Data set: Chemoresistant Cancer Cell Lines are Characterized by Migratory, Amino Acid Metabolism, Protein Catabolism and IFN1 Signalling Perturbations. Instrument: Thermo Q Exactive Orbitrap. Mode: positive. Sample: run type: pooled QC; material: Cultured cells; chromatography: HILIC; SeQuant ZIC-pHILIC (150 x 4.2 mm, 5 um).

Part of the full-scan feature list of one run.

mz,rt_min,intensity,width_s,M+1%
475.3254,14.49,2.4e7,86,-
132.0605,14.49,1.8e7,7,-
129.0660,14.54,1.7e8,10,5
178.0588,14.54,2.0e7,11,5
244.0793,14.54,6.5e6,25,-
383.1159,14.54,5.6e6,19,15
203.0527,14.55,9.4e7,29,7
234.0770,14.55,1.8e7,14,-
221.9880,14.55,8.8e6,15,-
120.0657,14.57,1.5e8,12,5
156.0769,14.57,1.1e8,12,6
164.0295,14.57,2.3e7,14,-
374.0365,14.57,2.0e7,15,13
110.0713,14.57,6.1e6,11,-
102.0551,14.60,1.1e7,12,-
308.0909,14.61,1.7e8,15,11
330.0728,14.61,5.6e7,14,12
352.0548,14.61,2.2e7,14,14
431.9955,14.63,8.5e6,14,16
386.1186,14.64,1.0e7,14,17
90.0551,14.67,7.8e7,13,3
184.0460,14.67,1.1e7,9,-
230.0960,14.67,6.6e6,15,-
206.0553,14.69,2.4e8,18,6
367.1392,14.69,1.4e7,14,14
134.0190,14.69,5.8e6,13,-
186.0776,14.70,2.0e7,20,6
184.0511,14.70,1.6e7,5,-
184.0906,14.70,1.4e7,19,-
184.1006,14.72,1.2e7,12,-
184.0414,14.72,1.1e7,10,-
124.9997,14.72,7.2e6,20,-
184.0956,14.73,9.4e6,17,-
264.0136,14.75,8.0e6,16,-
184.0734,14.76,2.4e9,20,5
146.0925,14.79,5.3e7,13,-
212.0951,14.79,2.7e7,39,-
185.0704,14.79,5.7e6,4,-
184.0600,14.82,1.7e7,24,-
184.0378,14.82,5.7e6,8,-
476.3288,14.88,7.0e6,84,-
494.8429,14.92,6.9e6,24,-
376.9282,14.93,9.4e6,25,13
318.9697,14.95,1.6e7,22,-
320.9665,14.95,1.0e7,25,-
261.0110,14.95,6.0e6,23,-
230.1862,14.98,1.8e7,8,12
147.0886,14.98,9.2e6,15,-
134.0449,14.98,8.6e6,11,-
130.0499,14.99,4.8e8,15,6
191.0403,14.99,4.7e7,14,6
176.0554,14.99,3.4e7,11,10
198.0374,14.99,3.1e7,11,6
158.0449,14.99,6.9e6,11,-
366.9130,14.99,5.5e6,15,-
171.0765,14.99,5.5e6,15,-
147.0764,15.01,1.3e9,15,6
248.9988,15.01,1.3e7,15,6
306.9573,15.01,9.5e6,15,9
169.0584,15.02,7.5e7,14,7
148.0733,15.02,1.1e7,15,-
102.0551,15.02,9.1e6,14,-
101.0711,15.04,8.9e6,15,-
382.0570,15.04,5.9e6,10,-
147.0961,15.04,5.7e6,11,-
364.9158,15.05,5.5e6,14,-
192.0243,15.07,3.1e7,12,6
271.9646,15.07,2.3e7,12,4
214.0062,15.07,2.2e7,13,7
249.9828,15.07,1.2e7,14,-
329.9232,15.07,8.4e6,13,-
447.8374,15.08,6.1e6,12,-
389.8788,15.08,5.6e6,13,-
148.0604,15.10,2.3e8,13,6
90.0551,15.17,2.6e7,13,4
162.0761,15.17,2.1e7,11,7
104.0708,15.17,8.3e6,14,-
212.0431,15.22,1.0e7,10,-
146.1176,15.23,1.3e7,14,-
244.8706,15.25,8.3e6,20,-
246.8677,15.26,5.4e6,19,-
130.1591,15.28,1.2e7,10,10
186.9122,15.28,8.5e6,21,-
302.8291,15.28,7.7e6,18,-
168.9461,15.29,7.4e6,17,-
226.9046,15.29,5.9e6,17,-
304.8262,15.31,7.2e6,19,-
397.1650,15.32,1.0e7,8,20
265.1116,15.37,7.6e7,5,13
122.0713,15.37,2.6e7,5,6
144.0478,15.37,9.2e6,5,8
139.0979,15.37,6.9e6,5,-
133.0609,15.37,6.3e6,10,-
140.0819,15.37,5.6e6,5,-
131.1180,15.40,3.2e7,5,7
285.2410,15.40,1.9e7,5,36
104.1071,15.42,3.7e8,5,6
256.8206,15.45,2.4e7,29,-
138.9065,15.48,3.2e7,30,-
196.8652,15.48,3.1e7,30,-
198.8622,15.48,3.0e7,30,-
140.9035,15.48,2.1e7,30,-
254.8236,15.48,1.9e7,18,-
316.7762,15.48,1.7e7,29,-
374.7348,15.49,1.2e7,28,-
318.7732,15.49,5.8e6,16,-
314.7792,15.51,2.7e7,27,-
312.7822,15.51,1.7e7,26,-
258.8176,15.51,1.2e7,18,-
200.8592,15.51,1.0e7,28,-
370.7406,15.51,8.1e6,20,-
434.6906,15.51,6.6e6,20,-
430.6965,15.52,1.3e7,25,-
432.6936,15.52,1.3e7,17,-
490.6524,15.52,8.0e6,26,-
428.6994,15.52,6.0e6,23,-
372.7377,15.54,1.5e7,21,-
488.6554,15.54,7.8e6,18,-
492.6495,15.54,5.5e6,22,-
376.7319,15.54,5.4e6,16,-
340.2594,15.58,1.2e7,6,46
296.8131,15.58,7.5e6,9,-
294.8161,15.58,5.9e6,10,-
184.0734,15.60,1.3e7,9,6
236.8576,15.60,1.1e7,10,-
238.8546,15.60,1.1e7,10,-
180.8961,15.60,1.0e7,13,-
178.8991,15.61,1.6e7,12,-
302.8292,15.61,9.7e6,7,-
304.8262,15.61,9.5e6,8,-
244.8707,15.63,1.3e7,7,-
120.9405,15.63,1.2e7,12,-
246.8678,15.63,8.2e6,7,-
249.1573,15.63,7.3e6,43,15
362.2413,15.63,6.6e6,59,41
286.8600,15.63,6.2e6,6,-
148.0039,15.63,6.0e6,11,-
186.9122,15.64,1.6e7,8,-
284.8631,15.64,1.0e7,6,-
350.8347,15.64,7.9e6,5,-
169.9860,15.64,7.7e6,12,-
701.4928,15.64,6.5e6,78,49
328.8529,15.64,6.4e6,6,-
126.0221,15.64,5.7e6,13,-
226.9046,15.66,2.0e7,7,-
270.8944,15.66,1.1e7,7,-
292.8762,15.67,2.3e7,6,3
354.8766,15.67,9.7e6,7,-
500.8597,15.67,9.3e6,6,-
332.8689,15.67,9.0e6,6,-
398.8402,15.67,7.5e6,6,-
228.9016,15.67,6.2e6,6,-
438.8594,15.67,6.1e6,6,-
522.8420,15.67,5.8e6,6,-
331.9315,15.75,5.9e6,9,-
128.9536,15.77,3.6e8,56,-
118.0612,15.77,1.9e7,12,3
212.9358,15.77,1.5e7,48,-
274.9347,15.81,1.3e7,51,-
1136.7418,15.87,8.9e6,28,24
168.9461,15.89,9.5e7,52,-
318.8999,15.89,4.4e7,47,-
464.8830,15.89,2.0e7,42,-
402.8822,15.89,1.9e7,43,6
570.8470,15.89,1.2e7,34,-
296.9180,15.90,4.4e7,48,-
526.8837,15.90,3.8e7,43,-
358.9185,15.90,1.8e7,48,-
106.9717,15.90,1.2e7,53,-
946.7938,15.92,8.0e6,31,-
1114.7598,15.93,6.6e6,30,18
800.8114,15.95,1.8e7,32,-
884.7937,15.95,1.4e7,30,-
654.8290,15.95,9.5e6,34,10
234.9177,15.96,8.7e7,48,-
274.9102,15.96,5.5e7,47,3
380.9004,15.96,3.5e7,47,-
340.8816,15.96,3.4e7,42,5
548.8657,15.96,2.3e7,40,9
632.8471,15.96,2.1e7,37,10
694.8472,15.96,1.9e7,35,-
424.8640,15.96,1.1e7,36,-
968.7759,15.96,9.8e6,30,19
862.8113,15.96,8.4e6,33,-
1030.7772,15.96,8.2e6,31,-
738.8114,15.96,7.1e6,30,-
822.7936,15.96,5.6e6,28,-
380.8748,15.98,1.9e7,38,-
486.8659,15.98,1.5e7,41,-
1220.7249,15.98,7.0e6,29,21
716.8292,16.01,1.9e7,33,-
778.8293,16.01,1.5e7,34,12
1052.7595,16.01,7.7e6,27,-
610.8650,16.02,2.0e7,40,-
446.8454,16.02,1.3e7,37,-
442.9010,16.02,1.3e7,45,-
252.9282,16.05,1.7e7,48,-
142.9482,16.23,1.3e7,19,-
164.9301,16.25,1.6e7,20,-
226.9044,16.25,9.3e6,19,-
186.9120,16.26,1.2e7,18,-
351.2503,16.55,2.0e7,58,43
156.0768,16.73,3.1e7,106,7
223.0747,16.93,8.4e6,13,9
337.1716,16.96,8.6e6,15,16
234.0770,17.13,2.3e7,34,8
327.0796,17.16,2.2e7,11,13
305.0977,17.18,6.8e7,11,13
148.0604,17.18,7.3e6,12,6
184.0734,17.19,2.0e7,38,-
242.6419,17.19,8.4e6,16,7
203.0527,17.21,4.9e7,13,7
244.0791,17.25,5.8e6,15,9
307.0832,17.30,2.4e7,14,30
212.0951,17.31,7.8e7,46,8
613.1586,17.31,2.2e7,14,24
308.0914,17.45,5.7e6,65,-
337.1716,17.51,6.5e6,20,17
227.1754,17.53,4.0e7,290,-
250.0509,17.54,1.8e7,40,8
679.5107,17.54,1.0e7,255,-
132.1020,17.54,5.4e6,377,-
194.1024,17.68,1.9e7,54,-
304.1614,17.70,6.4e6,14,15
176.0918,17.79,5.6e6,43,-
160.9015,18.06,6.2e6,69,-
137.0710,18.23,3.4e8,147,-
176.8753,18.33,5.2e7,47,-
94.9297,18.33,2.2e7,60,-
178.8734,18.38,1.2e7,45,-
138.0743,18.58,2.6e7,150,-
491.2995,18.58,7.0e6,77,-
359.2372,18.61,6.5e6,62,41
230.9902,18.75,6.2e6,15,8
174.8865,18.82,5.8e6,11,-
454.3467,18.91,1.1e7,278,-
144.9822,19.17,2.4e8,309,-
146.9804,19.17,1.1e8,304,5
233.9148,19.17,6.6e7,246,-
235.9129,19.17,5.9e7,242,-
453.3435,19.17,3.9e7,281,-
324.8455,19.17,1.7e7,219,-
322.8472,19.17,1.4e7,205,-
237.9111,19.17,1.4e7,242,-
470.3702,19.17,8.0e6,273,30
326.8437,19.17,7.9e6,209,-
105.9537,19.17,5.9e6,300,-
103.9555,19.23,1.2e7,307,-
145.9854,19.40,1.1e7,285,-
340.2593,19.80,8.3e7,273,41
373.2331,19.83,1.0e7,328,-
213.0988,20.18,6.6e6,19,11
360.0325,20.20,3.5e7,9,12
308.0909,20.20,1.1e7,12,-
322.0766,20.21,1.2e8,8,14
665.1283,20.21,2.1e7,6,26
681.1014,20.21,6.5e6,6,29
367.1344,20.21,5.4e6,7,14
344.0585,20.23,3.1e7,8,14
212.0951,20.26,8.7e7,20,-
175.1442,20.38,1.1e7,15,9
118.0864,20.38,7.8e6,361,-
203.1503,20.62,4.8e7,17,9
189.1598,20.77,3.3e7,13,9
246.1811,21.13,3.2e7,12,12
116.0707,21.13,2.8e7,14,-
115.0867,21.14,8.2e6,14,-
133.0972,21.16,6.1e7,14,6
161.1285,21.39,7.1e6,13,8
147.1128,21.85,2.2e8,16,7
130.0863,21.86,4.5e7,16,7
293.2181,21.86,6.2e6,12,14
219.1087,23.12,7.2e6,23,8
175.1189,23.13,4.6e8,26,6
185.1272,23.18,7.5e6,25,-
130.9666,27.02,1.5e7,10,4
413.7781,27.02,6.3e6,9,-
212.0950,27.05,1.4e8,189,7
308.0909,27.08,1.8e7,14,12
288.2532,27.16,9.7e6,28,17
276.1957,27.18,9.8e6,26,-
340.2593,27.25,2.8e8,45,40
227.1754,27.39,2.9e8,39,-
471.3734,27.40,5.2e7,37,-
475.3257,27.53,5.7e6,36,-
453.8453,27.54,1.1e7,43,-
453.3436,27.56,5.1e8,37,28
679.5108,27.56,2.2e8,36,41
470.3702,27.56,1.9e8,37,-
696.5375,27.56,5.7e7,36,43
701.4928,27.56,1.1e7,26,46
472.3763,27.56,8.9e6,36,15
228.1790,27.57,3.8e7,39,-
341.7638,27.65,5.5e6,44,-
145.0019,28.50,6.2e6,8,-
145.0009,28.65,1.0e7,8,-
144.9911,28.85,1.8e7,92,-
121.9663,28.87,1.5e7,98,-
144.9938,28.87,1.4e7,117,-
146.9895,28.87,8.6e6,79,-
144.9613,28.87,7.2e6,7,-
146.9913,28.87,5.9e6,83,-
147.9773,28.88,5.5e6,94,-
147.9835,28.91,3.1e7,117,-
145.9791,28.91,1.3e7,101,-
105.9537,28.97,3.4e7,51,3
330.1235,28.97,7.4e6,97,-
145.9853,28.99,6.6e7,120,-
144.9701,28.99,1.1e7,45,-
103.9555,29.00,7.5e7,77,-
144.9976,29.00,1.2e7,4,-
144.9632,29.00,1.2e7,10,-
123.9644,29.00,6.3e6,95,-
475.3255,29.05,5.6e6,76,-
145.0029,29.06,1.2e7,13,-
144.9870,29.11,2.5e7,86,-
146.9853,29.11,8.2e6,77,-
144.9626,29.19,8.6e6,9,-
144.9701,29.35,7.7e6,62,-
145.0046,29.40,8.4e6,6,-
145.0046,29.57,7.4e6,10,-
144.9624,29.57,6.8e6,7,-
145.0009,29.81,9.1e6,4,-
144.9596,29.81,6.2e6,8,-
144.9664,29.81,5.5e6,14,-
145.0008,30.43,5.7e6,9,-
145.0030,31.12,5.4e6,11,-
